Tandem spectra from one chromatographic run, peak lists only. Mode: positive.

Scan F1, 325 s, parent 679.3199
365.1364, 100
337.1055, 59
366.1395, 34
338.1086, 17
367.1476, 6
123.0813, 5
677.4487, 5
643.3430, 4
365.2342, 4
645.4406, 4

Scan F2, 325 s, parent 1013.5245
533.2511, 100
221.1354, 94
593.2643, 72
714.3140, 71
594.2738, 68
195.1169, 63
231.1206, 63
331.2020, 62
834.3560, 62
473.2367, 60

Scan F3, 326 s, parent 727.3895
155.0874, 100
411.2329, 90
667.2954, 69
105.0698, 65
225.1633, 60
133.1000, 54
412.2097, 54
434.0750, 52
117.0694, 51
145.0997, 46

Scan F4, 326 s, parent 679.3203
365.1367, 100
337.1041, 71
366.1404, 32
338.1091, 19
367.1409, 9
677.3830, 5
445.2245, 4
279.1369, 3
659.4363, 3
417.2766, 3

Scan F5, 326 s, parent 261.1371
259.2820, 100
258.2775, 43
205.1080, 33
207.1317, 32
206.1971, 28
125.0938, 27
242.1451, 27
252.1496, 27
146.0978, 26
153.0893, 26

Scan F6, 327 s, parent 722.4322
645.3096, 100
646.3134, 52
411.2320, 44
345.2066, 42
405.2217, 28
647.3280, 28
585.2914, 25
285.1849, 24
141.0700, 22
719.4822, 19

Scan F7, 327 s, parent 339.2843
337.1046, 100
337.2087, 3

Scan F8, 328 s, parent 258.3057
163.0755, 100
171.0992, 78
105.0332, 55
225.1884, 45
189.1114, 39
240.2726, 39
117.0916, 33
106.0393, 28
109.1014, 28
113.1314, 28

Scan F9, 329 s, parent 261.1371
259.2748, 100
171.0417, 35
168.0465, 34
92.0607, 31
105.0365, 31
135.1138, 31
105.0671, 30
193.9984, 30
221.0851, 30
185.1559, 29

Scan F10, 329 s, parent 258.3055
163.0747, 100
222.1447, 29
151.1096, 24
196.1031, 23
223.1326, 22
243.2074, 21
94.0977, 21
164.0828, 21
137.0737, 20
240.2646, 20

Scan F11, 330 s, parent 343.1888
163.0753, 100
105.0341, 64
164.0784, 15
106.0380, 10
271.2348, 6
255.2308, 6
249.1908, 6
279.2119, 5
179.1147, 5
263.1397, 5

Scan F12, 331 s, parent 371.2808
171.1026, 100
189.1117, 75
125.0947, 72
127.1125, 56
227.1261, 46
149.0589, 27
190.1141, 24
221.1533, 21
369.2179, 21
111.0791, 20

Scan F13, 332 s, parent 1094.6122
919.3943, 100
679.3132, 94
920.4188, 89
357.2289, 79
169.0998, 77
219.1168, 77
157.1011, 74
1017.4630, 74
220.1238, 70
258.1519, 70

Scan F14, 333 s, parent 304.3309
212.2355, 100
267.1866, 57
92.0569, 53
269.1727, 53
282.1211, 53
209.0964, 51
105.0325, 49
239.1104, 49
91.0543, 47
135.1185, 47

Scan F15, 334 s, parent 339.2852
337.1042, 100
337.2323, 11
337.1595, 5
163.0747, 5
105.0340, 3
207.1632, 3
237.1469, 3
232.2190, 3
106.0558, 3
134.0897, 3

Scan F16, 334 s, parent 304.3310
212.2374, 100
93.0688, 30
217.0450, 27
233.0711, 27
246.0247, 27
130.0457, 26
113.0553, 25
109.0641, 24
165.1289, 24
204.1354, 24

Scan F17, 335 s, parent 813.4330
143.0830, 100
129.0689, 92
105.0694, 85
811.3504, 83
311.1978, 77
195.1160, 73
453.2198, 69
500.3113, 69
337.0984, 67
810.4501, 67

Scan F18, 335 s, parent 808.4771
731.3489, 100
671.3169, 52
732.3486, 44
431.2427, 39
371.2189, 37
169.0988, 37
119.0867, 36
733.3546, 36
251.1767, 34
372.2232, 30

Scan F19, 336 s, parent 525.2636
105.0712, 100
227.1462, 94
261.1066, 94
523.3195, 91
288.1945, 83
149.0904, 80
387.6781, 74
505.3494, 74
121.0998, 71
365.2374, 71

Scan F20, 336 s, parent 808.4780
731.3501, 100
195.1164, 56
251.1779, 43
732.3497, 41
431.2455, 39
371.2186, 29
311.2000, 27
169.1038, 22
181.0992, 20
223.1505, 19

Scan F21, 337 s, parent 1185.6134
1005.4315, 100
945.3981, 96
825.3642, 88
1065.4513, 71
1125.4635, 67
1066.4482, 56
1006.4357, 51
946.4106, 50
885.3941, 44
205.1035, 42

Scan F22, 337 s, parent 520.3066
163.0753, 100
117.0922, 31
221.1143, 30
105.0336, 24
517.3123, 21
369.1311, 20
149.0210, 16
239.1285, 16
518.3199, 13
503.2318, 12

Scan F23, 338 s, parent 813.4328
453.2276, 100
181.0985, 98
105.0698, 92
107.0868, 92
157.1035, 92
311.1956, 92
513.2424, 81
167.0856, 79
811.4439, 79
195.1199, 71

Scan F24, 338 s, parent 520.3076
163.0744, 100
117.0916, 41
105.0333, 32
221.1193, 20
207.0660, 17
164.0758, 14
518.3102, 14
503.2298, 13
265.1054, 13
171.1198, 11

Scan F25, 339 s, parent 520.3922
163.0743, 100
105.0336, 43
184.0733, 42
125.0012, 33
117.0896, 32
104.1069, 23
207.0662, 17
98.9856, 15
498.4838, 15
518.3226, 15

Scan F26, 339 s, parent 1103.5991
1099.4563, 100
1100.5388, 94
1100.4612, 92
1101.4585, 48
184.0739, 38
261.1409, 37
155.0720, 36
979.4192, 35
129.0698, 33
1098.5068, 31

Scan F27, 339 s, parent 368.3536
366.1384, 100
307.2622, 22
267.1574, 19
351.4334, 10
153.1057, 9
315.6658, 9
337.6650, 9
261.0830, 8
107.0831, 8
125.1012, 8

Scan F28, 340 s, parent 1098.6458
919.3946, 100
267.0437, 88
800.3457, 88
389.1854, 84
859.3582, 79
739.3380, 74
155.0699, 70
357.2191, 70
257.1402, 67
390.1797, 67

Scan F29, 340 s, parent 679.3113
365.1358, 100
337.1058, 45
366.1418, 32
338.1051, 11
367.1412, 8
351.1183, 8
677.3945, 7
352.1230, 5
228.1409, 5
299.0938, 5

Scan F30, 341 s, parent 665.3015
351.1178, 100
337.1029, 38
352.1268, 17
338.1054, 14
663.3698, 8
414.2723, 7
425.2232, 7
546.1861, 7
221.1530, 6
534.2134, 6

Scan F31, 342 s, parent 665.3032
351.1192, 100
337.1051, 69
338.1065, 30
352.1246, 23
353.0764, 8
445.2627, 6
417.2641, 6
133.0992, 6
351.1918, 6
368.2472, 6

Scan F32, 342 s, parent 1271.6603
1212.5046, 100
1151.4752, 99
1092.4574, 83
1091.4730, 73
1211.5107, 63
119.0884, 47
1152.4908, 47
971.4301, 45
913.3871, 44
143.0854, 43

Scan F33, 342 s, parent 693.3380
365.1347, 100
351.1197, 66
366.1367, 17
367.1423, 17
352.1222, 11
381.1175, 9
107.0840, 8
690.4285, 8
127.0768, 7
133.1060, 7

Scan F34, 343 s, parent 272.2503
183.1747, 100
109.1017, 45
90.0550, 24
95.0868, 16
184.1792, 14
254.2131, 9
255.1851, 8
255.2080, 8
118.0216, 7
123.1151, 7

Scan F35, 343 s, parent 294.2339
277.2170, 100
201.1297, 48
99.0819, 42
105.0345, 40
165.1289, 40
109.1056, 38
131.0885, 38
257.1529, 35
150.0630, 34
163.1091, 34

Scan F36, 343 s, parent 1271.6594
1151.4803, 100
1152.4817, 93
1211.5038, 75
1091.4656, 70
1153.4924, 65
1212.5128, 59
1031.4391, 56
1092.4727, 53
1267.5878, 39
1032.4470, 36

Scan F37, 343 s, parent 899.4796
337.2168, 100
539.2592, 98
599.2695, 98
819.4033, 79
277.2002, 77
129.0679, 70
398.2441, 63
896.4424, 57
167.0866, 55
179.0831, 50

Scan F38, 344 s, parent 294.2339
277.2163, 100
128.1414, 65
223.1634, 64
275.1963, 60
194.1259, 56
279.2261, 54
221.1148, 48
124.1246, 46
251.1215, 46
197.1207, 43

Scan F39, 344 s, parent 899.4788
337.2185, 100
143.0862, 56
599.2761, 49
600.2812, 45
659.3099, 43
818.4005, 43
539.2617, 42
128.0592, 40
819.3953, 39
157.1028, 37

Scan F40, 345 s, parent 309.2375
193.1226, 100
194.1278, 23
123.0426, 19
149.0977, 12
91.0544, 10
171.1224, 10
223.1327, 10
291.2018, 9
109.0288, 9
92.0550, 8

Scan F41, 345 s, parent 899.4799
277.1908, 100
171.1166, 99
599.2847, 97
819.3871, 65
896.5515, 59
128.0627, 55
117.0682, 54
143.0848, 54
353.2023, 54
208.1248, 52

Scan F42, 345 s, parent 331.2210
149.0600, 100
105.0342, 22
150.0653, 8
148.8915, 6
323.2096, 6
299.0825, 5
262.2215, 5
112.0850, 4
155.1024, 4
251.0869, 4

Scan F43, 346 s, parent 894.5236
817.3859, 100
818.3845, 76
337.2165, 42
183.1156, 41
458.2596, 38
147.1185, 36
208.1202, 36
145.1046, 35
221.1338, 35
277.1936, 33

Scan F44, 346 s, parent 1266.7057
231.1175, 100
1091.4578, 94
1211.4957, 88
1151.4929, 87
1153.4880, 65
1091.5140, 52
91.0530, 48
971.4207, 47
649.3375, 40
217.0995, 39

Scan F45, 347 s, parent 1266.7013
1151.4916, 100
1091.4608, 89
971.4170, 88
1211.5076, 81
529.2999, 80
851.3769, 71
1092.4719, 69
911.4044, 63
259.1592, 54
409.2434, 49

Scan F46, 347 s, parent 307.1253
291.1957, 100
163.0760, 36
263.2003, 21
153.0917, 18
165.0903, 17
273.1850, 13
179.1048, 12
245.1884, 11
105.0323, 11
109.1036, 10

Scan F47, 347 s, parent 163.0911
105.0332, 100
106.0369, 18
144.0003, 10
147.0534, 9
147.0751, 9
105.0753, 8
139.0478, 7
153.9585, 7
140.0318, 6

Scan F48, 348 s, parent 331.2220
149.0598, 100
105.0333, 23
150.0645, 13
289.1553, 10
291.1961, 6
141.1279, 5
148.9958, 4
313.6768, 4
279.0939, 4
151.1146, 4

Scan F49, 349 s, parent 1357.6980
1177.4879, 100
1298.5496, 96
1237.5251, 82
1297.5450, 80
1299.5499, 60
1238.5312, 53
1117.4823, 44
1118.4993, 35
1179.5114, 30
1354.6129, 30

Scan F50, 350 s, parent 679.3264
365.1355, 100
337.1055, 62
366.1381, 21
338.1069, 8
677.4106, 6
367.1449, 5
119.0867, 4
641.3833, 4
676.4707, 4
147.1016, 4

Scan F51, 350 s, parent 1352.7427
1297.5416, 100
1237.5205, 99
615.3414, 67
1298.5537, 66
1177.5127, 52
1178.5031, 52
1117.4769, 44
417.2491, 41
1238.5233, 41
253.1610, 38

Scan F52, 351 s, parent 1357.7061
1237.5217, 100
1298.5500, 71
1297.5448, 66
1177.5116, 63
1238.5417, 63
1117.4838, 43
1239.5225, 41
195.1174, 35
1179.5093, 31
281.1505, 29

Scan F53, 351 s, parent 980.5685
129.0706, 100
145.1000, 85
195.1140, 78
903.4366, 76
159.1181, 60
225.1629, 58
363.2332, 58
167.0854, 57
222.1369, 54
117.0697, 53

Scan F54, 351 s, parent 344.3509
163.0753, 100
105.0339, 37
164.0780, 17
165.0780, 5
285.0711, 5
299.0965, 5
271.2450, 5
211.0648, 5
127.1487, 4
335.7209, 4

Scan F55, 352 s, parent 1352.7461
1237.5211, 100
1297.5286, 94
1117.4792, 88
1298.5344, 52
1177.5088, 51
1178.5146, 49
615.3350, 47
1118.4890, 47
1238.5511, 42
496.2944, 41

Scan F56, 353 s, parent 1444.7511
1383.5706, 100
1384.5878, 89
1323.5510, 45
1083.4659, 42
1325.5686, 41
325.1825, 38
521.2939, 38
1385.5941, 38
1324.5770, 37
265.1586, 34

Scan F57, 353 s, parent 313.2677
149.0591, 100
105.0321, 21
150.0617, 16
106.0895, 8
167.0730, 7
106.0396, 6
196.1676, 5
238.0974, 5
294.1900, 4
255.1233, 4

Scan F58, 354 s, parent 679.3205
337.1053, 100
365.1363, 68
338.1072, 25
366.1405, 24
337.1978, 8
677.3383, 8
367.1436, 6
335.1863, 4
317.1819, 3
318.1774, 3

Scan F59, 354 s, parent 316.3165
149.0599, 100
106.0868, 68
105.0332, 29
255.2332, 21
150.0645, 19
298.2711, 14
256.2354, 9
107.0884, 9
167.0682, 9
314.2428, 7

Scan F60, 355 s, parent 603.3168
365.1353, 100
261.1113, 52
366.1404, 11
262.1158, 10
434.2344, 9
601.3796, 8
428.1156, 7
585.3760, 6
91.0563, 5
569.3514, 5

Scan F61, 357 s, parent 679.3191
337.1052, 100
365.1357, 83
338.1080, 20
366.1407, 14
131.0885, 4
339.1092, 3
367.1455, 2
677.4351, 2
351.7093, 2
411.7193, 2

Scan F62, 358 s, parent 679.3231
365.1353, 100
337.1051, 80
366.1388, 33
338.1084, 22
367.1426, 3
411.1984, 3
339.1122, 2
143.1046, 2
339.1829, 2
676.4179, 2

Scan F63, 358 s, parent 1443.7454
1383.5868, 100
1384.5710, 64
1263.5385, 58
1323.5468, 52
1143.4778, 49
1324.5715, 49
363.1904, 35
169.0972, 33
1083.4993, 32
701.3686, 31

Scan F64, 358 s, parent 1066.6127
389.2503, 100
989.4630, 83
831.3721, 68
147.1233, 53
179.0844, 52
891.4025, 49
247.1440, 46
951.4211, 46
117.0710, 45
143.0818, 45

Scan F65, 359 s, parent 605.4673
365.1360, 100
603.4016, 62
233.1883, 19
262.1196, 18
261.1104, 17
366.1392, 17
337.1037, 15
171.1016, 12
317.1618, 10
451.2215, 9

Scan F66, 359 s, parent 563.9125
561.3726, 100
561.8837, 93
552.8630, 40
562.3816, 33
553.3630, 32
345.1948, 22
496.7944, 22
149.0599, 21
177.1123, 21
554.3800, 21

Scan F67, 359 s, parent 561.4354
552.8651, 100
345.2055, 91
233.1927, 83
345.7392, 72
177.1133, 63
553.3702, 55
559.4799, 48
193.1250, 45
278.2110, 45
310.1759, 45

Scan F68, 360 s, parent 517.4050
508.8383, 100
509.3391, 46
233.1902, 30
509.8404, 29
511.3188, 29
452.7827, 23
149.0929, 22
121.0663, 21
133.0868, 21
363.1705, 21

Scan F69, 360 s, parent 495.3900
486.8286, 100
487.3283, 50
489.3000, 38
431.2592, 31
430.7660, 30
451.2388, 25
433.2409, 18
493.3057, 18
121.0626, 17
233.1950, 17

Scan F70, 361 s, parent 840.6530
239.1290, 100
826.5383, 100
274.1735, 97
415.2366, 97
221.1326, 93
119.0880, 90
153.9606, 90
233.1901, 90
825.5751, 90
573.7831, 86

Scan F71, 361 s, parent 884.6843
121.0620, 100
233.1895, 77
869.5906, 63
477.8088, 54
511.2286, 54
549.0948, 52
725.7261, 52
98.1047, 50
111.0477, 50
163.1092, 50

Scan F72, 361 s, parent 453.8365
445.2793, 100
445.7842, 42
389.2237, 39
121.0653, 32
371.2120, 29
438.3215, 29
277.2158, 23
446.2925, 23
451.2864, 23
444.2731, 21

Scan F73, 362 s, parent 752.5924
133.0820, 100
735.4825, 87
233.1921, 86
119.0867, 70
545.2673, 67
375.2104, 59
277.2116, 56
255.1389, 53
118.0756, 50
157.0995, 50

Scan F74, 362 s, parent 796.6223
544.7382, 100
466.0911, 96
169.0998, 93
251.1374, 93
367.1437, 93
558.7151, 93
221.2095, 89
455.0998, 89
121.0702, 85
131.0658, 85

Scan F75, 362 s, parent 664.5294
647.4362, 100
365.1370, 87
133.0844, 56
105.0348, 50
648.4561, 50
233.1889, 45
221.1391, 43
321.2413, 43
649.4321, 42
163.0742, 40

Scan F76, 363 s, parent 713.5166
366.1393, 100
367.1409, 74
365.1358, 49
368.1482, 37
369.1451, 10
709.4968, 7
710.4990, 7
163.0754, 6
347.1345, 5
544.8049, 4

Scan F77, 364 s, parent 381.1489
163.0756, 100
105.0333, 81
310.0477, 39
328.0641, 31
106.0369, 22
311.0527, 19
233.9966, 17
270.0174, 14
317.0051, 13
365.1340, 13

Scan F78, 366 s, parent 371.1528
105.0339, 100
163.0753, 78
164.0792, 25
106.0359, 17
369.1226, 16
309.0957, 15
368.1510, 14
353.2631, 11
311.0866, 9
183.1310, 7

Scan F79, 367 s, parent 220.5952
105.0332, 100
209.0650, 98
163.0754, 65
197.0130, 34
160.9916, 28
218.0701, 25
179.0016, 20
215.0216, 16
200.0586, 11
106.0358, 11

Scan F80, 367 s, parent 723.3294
381.1097, 100
382.1136, 25
383.1116, 11
365.1370, 5
379.1500, 3

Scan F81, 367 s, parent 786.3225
444.0953, 100
462.1069, 73
105.0337, 38
445.1006, 33
463.1116, 26
163.0741, 25
340.0714, 18
215.0228, 16
179.0037, 14
160.9878, 10

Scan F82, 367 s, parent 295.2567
277.2170, 100
231.2093, 32
151.1111, 30
135.0799, 26
259.2052, 23
179.0016, 18
278.2191, 18
215.0228, 17
171.1143, 16
241.1948, 14

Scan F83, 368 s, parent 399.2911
199.0728, 100
299.1617, 92
163.0760, 34
225.0910, 14
300.1671, 12
301.1698, 11
105.0348, 11
101.0968, 10
143.0126, 9
200.0744, 9

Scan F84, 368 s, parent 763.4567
421.2321, 100
422.2384, 20
365.1360, 15
423.2373, 7
221.0552, 6
146.9787, 6
436.0820, 5
437.0909, 4
322.1441, 4
321.1486, 3

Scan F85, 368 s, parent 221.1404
105.0334, 100
163.0756, 52
106.0367, 23
215.0210, 21
197.0108, 14
179.0009, 13
209.0598, 11
117.0016, 10
160.9930, 10
164.0822, 9

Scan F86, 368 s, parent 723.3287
381.1101, 100
382.1124, 18
383.1103, 14
384.1097, 3
553.8241, 2

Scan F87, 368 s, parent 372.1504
105.0335, 100
163.0749, 82
370.1143, 42
164.0789, 12
309.0968, 12
141.0500, 9
106.0368, 7
310.0986, 6
295.0456, 6
301.0503, 6

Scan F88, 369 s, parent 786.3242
462.1068, 100
444.0964, 78
105.0338, 44
463.1123, 30
178.9993, 24
340.0765, 24
399.1060, 19
445.0995, 19
160.9900, 19
278.0817, 15

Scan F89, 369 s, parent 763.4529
421.2319, 100
365.1371, 49
422.2382, 24
437.0904, 24
366.1386, 19
321.1418, 16
419.0813, 15
438.0900, 14
287.1627, 13
436.0890, 12

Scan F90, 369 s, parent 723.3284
381.1083, 100
382.1116, 23
383.1069, 13
384.1065, 5
688.4940, 5
586.7906, 4
362.1323, 3
132.0852, 3
566.7374, 3
170.1044, 3

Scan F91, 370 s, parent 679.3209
365.1367, 100
337.1049, 38
366.1402, 29
338.1077, 7
367.1393, 3
337.2061, 2

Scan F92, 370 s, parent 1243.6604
1183.5081, 100
1123.4868, 90
1184.5177, 64
883.4030, 63
1063.4912, 63
1004.4562, 61
704.3440, 58
1003.4528, 57
1124.5060, 53
1185.5261, 47

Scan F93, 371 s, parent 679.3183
365.1365, 100
337.1062, 53
366.1399, 29
338.1069, 14
367.1422, 5
105.0334, 4
227.1240, 3
339.1102, 3
145.0974, 2
165.0676, 2

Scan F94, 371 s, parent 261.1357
245.2257, 100
203.1792, 64
179.1893, 54
151.1488, 48
139.1438, 46
259.2294, 46
139.0289, 44
244.2162, 44
259.1251, 44
149.1244, 42

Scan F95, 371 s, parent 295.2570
277.2167, 100
151.1110, 25
153.0895, 23
278.2172, 22
161.1327, 21
125.0957, 21
231.2085, 17
207.1384, 17
147.1161, 17
249.2174, 17

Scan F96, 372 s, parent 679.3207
365.1359, 100
337.1045, 57
366.1397, 27
338.1059, 13
337.2031, 5
319.1906, 4
338.1588, 3
367.1406, 2
146.0929, 2
214.1140, 2

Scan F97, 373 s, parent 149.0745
105.0338, 100
121.0275, 19
106.0353, 17
84.0133, 10
125.9631, 8
132.0003, 8
131.9731, 8
132.9571, 8

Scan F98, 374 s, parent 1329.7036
1210.5249, 100
1269.5520, 97
1209.5238, 87
1211.5408, 87
1149.5098, 86
1150.5120, 73
1089.4850, 67
249.1614, 62
1270.5505, 57
226.1332, 56

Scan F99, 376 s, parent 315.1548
149.0590, 100
105.0343, 56
279.2324, 14
150.0603, 11
257.1401, 10
195.1771, 8
105.9862, 7
291.1213, 7
136.0816, 7
241.1253, 7

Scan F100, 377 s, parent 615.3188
337.1039, 100
227.2004, 38
338.1086, 18
228.2061, 9
597.4208, 8
598.4254, 6
359.2764, 3
265.1754, 3
339.1139, 3
404.3097, 3

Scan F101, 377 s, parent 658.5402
227.1994, 100
641.4428, 33
228.2048, 30
642.4464, 21
398.1121, 19
253.0735, 19
656.5013, 16
177.1096, 13
271.0860, 12
381.1097, 11

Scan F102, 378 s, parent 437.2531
297.0628, 100
435.1859, 73
254.0762, 60
309.1370, 60
353.1354, 58
227.1945, 56
307.1343, 56
300.1324, 50
223.0497, 45
254.0984, 45

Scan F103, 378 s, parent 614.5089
337.1056, 100
227.2014, 45
338.1066, 22
597.4256, 7
228.2049, 5
598.4275, 4
339.1038, 4
577.3683, 4
133.0893, 3
337.2380, 3

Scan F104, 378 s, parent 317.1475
149.0600, 100
105.0332, 34
150.0629, 13
106.0359, 13
301.1424, 8
242.1330, 7
296.1399, 7
121.0102, 7
260.0512, 7
261.0446, 7

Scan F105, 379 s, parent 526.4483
227.1997, 100
509.3702, 34
228.2020, 21
510.3759, 8
133.0867, 8
301.1396, 6
177.1129, 6
359.2753, 6
327.2057, 5
519.3387, 5

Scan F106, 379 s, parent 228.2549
116.9721, 100
149.0597, 76
150.1362, 64
116.9979, 62
163.9416, 60
194.1054, 60
109.0974, 57
204.9743, 52
214.9821, 52
123.0836, 48

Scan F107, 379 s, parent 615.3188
337.1052, 100
338.1099, 22
365.1388, 9
227.1996, 7
595.4058, 7
577.3797, 6
194.1564, 6
295.6884, 6
425.7467, 6
331.6676, 6

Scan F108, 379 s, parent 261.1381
105.0692, 100
137.1180, 84
133.0971, 78
135.0469, 72
219.9221, 69
137.0575, 66
171.0600, 63
95.9525, 59
259.2095, 47

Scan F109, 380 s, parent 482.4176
227.2000, 100
228.2053, 20
465.3430, 20
164.1061, 10
359.2751, 9
378.9863, 9
99.0463, 8
229.2100, 8
454.2731, 8
188.1096, 8

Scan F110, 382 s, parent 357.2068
163.0748, 100
105.0343, 39
177.0914, 21
355.2780, 10
178.0957, 7
119.0509, 6
338.3376, 6
150.0607, 5
114.0830, 4
227.0612, 4

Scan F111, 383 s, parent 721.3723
379.1511, 100
365.1357, 57
380.1568, 20
366.1393, 13
177.1133, 12
705.4830, 11
706.4844, 11
719.4321, 10
337.0970, 10
273.1901, 9

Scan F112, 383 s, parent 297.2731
183.1381, 100
251.2377, 86
169.1596, 26
252.2428, 21
141.1265, 17
184.1421, 15
279.2337, 13
233.2264, 11
181.1589, 10
121.1025, 8

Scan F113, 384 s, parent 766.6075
91.0544, 100
119.0889, 86
749.5075, 86
365.1353, 84
247.2009, 80
121.0656, 73
412.1673, 61
557.9165, 61
247.2426, 59
269.2674, 59

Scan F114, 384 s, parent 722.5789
379.1499, 100
705.4824, 56
365.1345, 41
706.4892, 25
135.0824, 15
133.0892, 15
291.2421, 15
380.1541, 12
381.1093, 12
366.1371, 11

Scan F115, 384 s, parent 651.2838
337.1055, 100
338.1100, 30
649.4478, 13
649.3160, 9
648.4582, 7
365.1378, 5
635.5840, 5
179.1175, 5
229.1752, 5
251.0964, 5

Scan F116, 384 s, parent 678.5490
365.1368, 100
337.1037, 52
366.1414, 32
338.1090, 13
661.4537, 12
662.4459, 6
367.1370, 4
247.2041, 4
177.1171, 4
133.0852, 4

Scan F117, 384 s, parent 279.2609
149.0235, 100
153.1285, 41
233.2249, 24
137.1322, 19
261.2216, 17
107.0847, 15
121.1030, 15
149.0939, 14
135.1169, 14
109.1014, 12

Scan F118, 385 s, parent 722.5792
365.1339, 100
379.1537, 97
380.1531, 47
705.4794, 40
291.2346, 27
706.4903, 27
121.0645, 21
133.0863, 21
366.1356, 20
719.4560, 17

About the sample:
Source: Homo sapiens
Acquired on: maXis
Preparation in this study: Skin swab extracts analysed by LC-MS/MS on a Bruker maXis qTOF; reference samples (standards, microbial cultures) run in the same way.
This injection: material: skin swab
Title: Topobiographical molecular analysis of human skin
